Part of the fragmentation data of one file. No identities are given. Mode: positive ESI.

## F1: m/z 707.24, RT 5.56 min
strong [> 25 %] at m/z 365.258 687.630 688.423 689.413.
weak [≤ 25 %] at m/z 364.091 462.176 503.114 519.528 526.306 533.398 543.215 544.246 545.255 559.341 560.293 575.302 576.423 577.449 578.458 579.529 589.326 590.314 591.417 592.514 593.424 594.290 607.477 645.313 646.229 661.552 662.465 663.427 670.525 676.249 690.366 696.803.

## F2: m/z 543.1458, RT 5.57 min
strong [> 25 %] at m/z 381.114 396.327 412.328 413.446 414.431 415.371 430.215 454.231 524.260 525.307 526.271 527.280 532.825 534.815.
weak [≤ 25 %] at m/z 200.223 244.249 363.163 368.371 371.097 372.427 377.430 386.242 395.233 397.381 422.228 423.213 424.505 425.356 427.986 475.137 483.088 483.959 484.941 498.313 499.397 507.305.

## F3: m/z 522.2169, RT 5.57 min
strong [> 25 %] at m/z 180.087.
weak [≤ 25 %] at m/z 162.210 179.112 391.317 393.232 394.457 407.327 478.249 479.271 486.501 503.366 504.318 505.231 512.187 513.113 514.079 520.562.

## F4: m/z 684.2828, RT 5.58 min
strong [> 25 %] at m/z 527.324 568.359 665.297 666.327 667.360.
weak [≤ 25 %] at m/z 341.164 342.123 445.078 456.410 469.565 481.079 518.160 528.334 536.425 537.275 550.360 552.222 553.243 554.508 555.398 556.383 564.221 566.467 567.480 569.418 570.338 571.299 583.465 594.359 639.310 640.241 641.359 649.338 668.463 673.777 675.842.

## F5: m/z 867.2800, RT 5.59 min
strong [> 25 %] at m/z 543.221 687.312 705.215 807.346 822.648 847.500 848.420 849.409 850.419.
weak [≤ 25 %] at m/z 482.361 525.172 622.284 637.632 683.284 706.355 719.374 721.745 737.492 738.381 739.442 747.076 750.327 751.310 753.102 753.793 781.311 804.284 805.497 806.576 808.413 821.967 823.630 834.023 837.566 838.762 857.679.

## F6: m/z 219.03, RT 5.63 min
strong [> 25 %] at m/z 175.145 200.118 201.157.
weak [≤ 25 %] at m/z 140.050 148.170 155.191 157.932 159.863 184.087 190.241.

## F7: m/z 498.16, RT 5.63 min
strong [> 25 %] at m/z 351.316 369.383 378.213 384.295 437.124 453.289 479.292 480.275 488.096 488.952.
weak [≤ 25 %] at m/z 323.321 335.169 336.159 364.357 365.328 366.176 368.201 377.038 382.300 383.307 385.298 398.281 399.399 400.451 407.116 423.703 426.308 438.403 440.129 452.418 454.355 455.361 462.290 467.450 481.279 482.187.

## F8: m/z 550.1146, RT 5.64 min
strong [> 25 %] at m/z 207.095 436.373 531.225 532.288 539.847 540.484 548.584.
weak [≤ 25 %] at m/z 208.023 369.428 384.423 387.280 402.475 403.237 418.261 420.296 421.284 429.297 430.151 434.332 435.291 437.518 438.361 452.302 483.267 484.212 485.232 489.143 490.091 505.328 506.310 507.317 513.330 514.314 519.297 533.431 541.529.

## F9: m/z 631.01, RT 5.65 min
strong [> 25 %] at m/z 468.353 516.411 586.279 611.625 612.443 613.324 614.336 620.857.
weak [≤ 25 %] at m/z 288.219 289.134 368.347 388.290 458.260 467.279 469.447 479.250 483.522 484.335 485.316 498.371 500.205 501.503 502.480 510.283 511.218 514.446 515.381 517.311 531.359 570.318 587.251 588.401 594.489 600.016 601.331 618.324.

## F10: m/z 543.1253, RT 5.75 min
strong [> 25 %] at m/z 382.237 416.458 447.395 500.237 526.187 527.321 528.309 535.031.
weak [≤ 25 %] at m/z 376.173 383.227 397.267 399.385 414.485 415.367 417.325 429.353 430.296 431.287 446.730 454.190 455.234 470.402 478.335 484.133 486.485 499.289 501.212 502.243 508.245 509.402 514.049 514.983 521.844 529.478 536.031 537.156.

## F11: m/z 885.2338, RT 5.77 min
strong [> 25 %] at m/z 865.453 866.409 867.462 868.436.
weak [≤ 25 %] at m/z 542.131 543.281 641.535 655.368 671.544 672.582 711.465 719.371 721.534 722.489 736.359 737.327 738.442 754.679 755.452 756.462 757.519 763.952 767.483 768.440 770.277 821.489 823.391 825.633 839.425 840.427 841.351 849.409 853.516 862.048 863.250 875.053.

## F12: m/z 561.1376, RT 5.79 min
strong [> 25 %] at m/z 516.244 517.316 518.231 542.302 543.331 544.318.
weak [≤ 25 %] at m/z 219.031 390.390 398.258 399.123 414.261 415.255 429.202 430.281 431.324 432.242 433.322 434.374 441.130 445.350 446.383 447.358 472.092 488.344 489.163 499.684 501.272 525.300 526.332 530.357 531.405 532.316 545.305 551.205 552.197 553.089.

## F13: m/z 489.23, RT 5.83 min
strong [> 25 %] at m/z 470.277 471.231 479.168 479.936.
weak [≤ 25 %] at m/z 244.193 323.122 324.340 325.239 326.243 327.295 341.314 357.218 359.343 360.272 361.306 362.311 368.356 373.133 374.276 375.291 392.427 398.393 399.127 401.142 417.331 424.369 429.220 430.058 430.772 443.715 444.335 445.323 452.292 453.398 458.225 472.202.

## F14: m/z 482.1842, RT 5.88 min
strong [> 25 %] at m/z 319.238 326.398 367.773 410.411 437.265 438.397 463.235 464.246 472.544.
weak [≤ 25 %] at m/z 202.208 230.231 253.150 256.191 286.297 298.252 300.363 312.337 316.104 334.304 350.195 352.276 353.364 354.399 366.289 369.275 381.652 383.438 384.417 396.454 422.300 424.402 445.202 451.371 452.392 465.295 471.856.

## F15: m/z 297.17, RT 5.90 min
strong [> 25 %] at m/z 168.124 237.062 278.214 279.137 280.164 288.018.
weak [≤ 25 %] at m/z 129.123 136.129 150.137 151.173 156.200 169.215 170.166 195.239 206.902 208.015 209.169 223.244 225.184 226.122 232.095 235.236 236.165 238.052 250.179 251.294 253.256 260.085 261.104 262.223 266.169 274.136 282.190 287.181 288.978 290.937.

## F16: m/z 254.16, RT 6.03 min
strong [> 25 %] at m/z 194.152 195.156 237.230.
weak [≤ 25 %] at m/z 220.234 236.186.

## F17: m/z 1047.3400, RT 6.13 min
strong [> 25 %] at m/z 543.260 803.609 898.811 1002.502 1003.512 1028.360 1029.458 1030.518.
weak [≤ 25 %] at m/z 689.770 701.458 719.227 729.954 785.210 802.522 833.455 878.807 884.311 899.552 903.598 931.654 933.845 935.658 946.432 947.512 955.992 957.826 965.959 974.123 981.859 987.995 1008.369 1012.293 1015.054 1016.053 1018.251 1032.221.

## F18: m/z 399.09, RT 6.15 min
strong [> 25 %] at m/z 250.164 298.171 380.184 381.194.
weak [≤ 25 %] at m/z 229.169 236.197 251.143 252.122 264.246 265.236 267.168 268.179 270.122 283.308 284.186 285.065 286.291 299.182 308.226 309.276 339.314 355.099 363.317 376.818 382.079 389.128 389.984 390.948.

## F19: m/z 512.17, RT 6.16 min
strong [> 25 %] at m/z 349.265 374.174 383.339 392.222 398.264 451.199 452.093 493.344 494.221 495.204 502.055.
weak [≤ 25 %] at m/z 245.267 257.070 272.313 346.833 350.275 356.364 364.307 382.314 384.239 391.322 396.378 397.330 411.437 412.418 421.260 433.756 436.994 440.319 453.372 454.214 466.059 467.284 468.322 481.339 503.125.

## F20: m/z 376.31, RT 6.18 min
strong [> 25 %] at m/z 230.104 285.314 357.276 358.272 359.250 366.959.
weak [≤ 25 %] at m/z 118.088 129.162 130.166 211.204 213.197 214.130 217.166 244.137 245.145 246.158 258.265 259.279 261.192 262.286 263.278 279.124 286.325 287.232 303.004 305.278 316.253 329.264 330.276 331.249 332.127 339.358 340.227 345.248 347.338 367.966.

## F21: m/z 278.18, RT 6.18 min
strong [> 25 %] at m/z 259.205 260.220.
weak [≤ 25 %] at m/z 129.140 187.131 188.099 189.076 202.209 231.211 232.244 233.210 234.097 235.148 247.832 261.209 269.192.

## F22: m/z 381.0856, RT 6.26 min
strong [> 25 %] at m/z 250.153 278.083 291.175 296.209 320.370 321.374 324.305 362.108 363.243 371.222 372.079 373.140.
weak [≤ 25 %] at m/z 129.172 156.021 166.184 168.179 182.177 194.125 199.207 202.084 205.078 212.996 224.178 232.275 249.197 265.187 290.184 293.233 297.148 319.123 326.283 330.844 340.850 344.997 355.786 374.049.

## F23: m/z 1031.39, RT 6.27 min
strong [> 25 %] at m/z 527.346 868.364 970.211 971.275 1013.360.
weak [≤ 25 %] at m/z 526.206 689.333 705.386 706.334 707.304 718.487 745.384 774.621 803.497 809.195 849.533 850.202 851.367 867.471 869.400 870.368 916.870 918.185 940.444 956.563 972.370 974.266 986.432 987.368 988.319 994.529 1000.336 1009.306 1012.387 1014.528 1015.548.

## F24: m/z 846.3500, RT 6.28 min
strong [> 25 %] at m/z 802.514 827.448 828.444 829.425 830.284.
weak [≤ 25 %] at m/z 586.269 593.611 660.556 665.396 689.303 714.285 715.190 717.450 718.399 719.290 720.470 726.500 727.121 728.265 729.406 732.399 746.413 748.285 757.093 771.733 775.376 780.681 783.811 788.044 801.410 803.474 810.400 815.864 817.533 823.280 837.206.

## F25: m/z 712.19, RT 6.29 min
strong [> 25 %] at m/z 527.270 543.207 692.389 693.388 694.365 695.481.
weak [≤ 25 %] at m/z 208.113 369.215 526.652 564.369 565.349 566.459 579.552 580.397 581.362 582.437 583.409 584.251 592.255 595.422 596.399 597.343 598.423 599.305 611.536 650.421 651.714 666.426 667.405 668.361 674.604 676.434 682.121 696.578 701.776 702.658.

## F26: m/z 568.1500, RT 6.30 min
strong [> 25 %] at m/z 226.167 407.278 438.220 452.212 454.256 509.220 523.259 549.244 550.290 551.196 558.107.
weak [≤ 25 %] at m/z 347.203 365.230 381.298 405.100 411.388 420.387 421.332 422.228 436.249 437.275 439.330 453.418 455.298 468.187 496.131 505.190 510.504 521.989 524.250 525.354 531.459 532.345 537.112 546.103 559.303.

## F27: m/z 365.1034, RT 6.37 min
strong [> 25 %] at m/z 203.132 305.131 347.148.
weak [≤ 25 %] at m/z 185.104 204.076 306.196 348.296.

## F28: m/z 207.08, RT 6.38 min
strong [> 25 %] at m/z 147.094 162.052 188.111 189.115 198.163.
weak [≤ 25 %] at m/z 122.983 135.160 149.096 158.126 160.114 161.181 162.944 169.155 179.206 190.154 192.226.

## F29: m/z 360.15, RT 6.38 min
strong [> 25 %] at m/z 299.326 313.275 315.262 341.252 342.230 343.192 350.814 352.076.
weak [≤ 25 %] at m/z 209.203 232.246 239.275 244.214 250.174 259.172 260.206 263.276 269.187 270.032 274.224 282.276 284.187 285.063 288.325 290.047 296.017 300.249 314.278 316.278 317.386 323.334 324.129 331.269 344.264 345.327 347.056 356.413.

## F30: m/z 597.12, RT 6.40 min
strong [> 25 %] at m/z 426.291 468.227 482.421 538.318 578.370 579.311 580.340 587.641.
weak [≤ 25 %] at m/z 424.828 434.331 435.258 449.103 450.340 464.196 465.299 467.301 469.230 477.173 478.212 481.333 483.373 484.418 491.474 497.293 507.307 515.368 525.156 532.022 547.860 552.364 553.458 554.359 561.384 586.894 588.324 589.140.

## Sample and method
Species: Bacillus
MS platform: LTQ FT
Study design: Bacterial colonies of many Bacillus and Pseudomonas strains were analysed by nanoDESI MS/MS to build a molecular network of their metabolites. The design compares strains across two genera without treatments.
Preparation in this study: Bacterial colonies on agar sampled directly by nanospray desorption electrospray ionisation (nanoDESI) MS/MS on an LTQ FT instrument.
Material: bacterial colony
Method: nanoDESI LTQ FT
Study: MS/MS networking guided analysis of molecule and gene cluster families - Figure 1
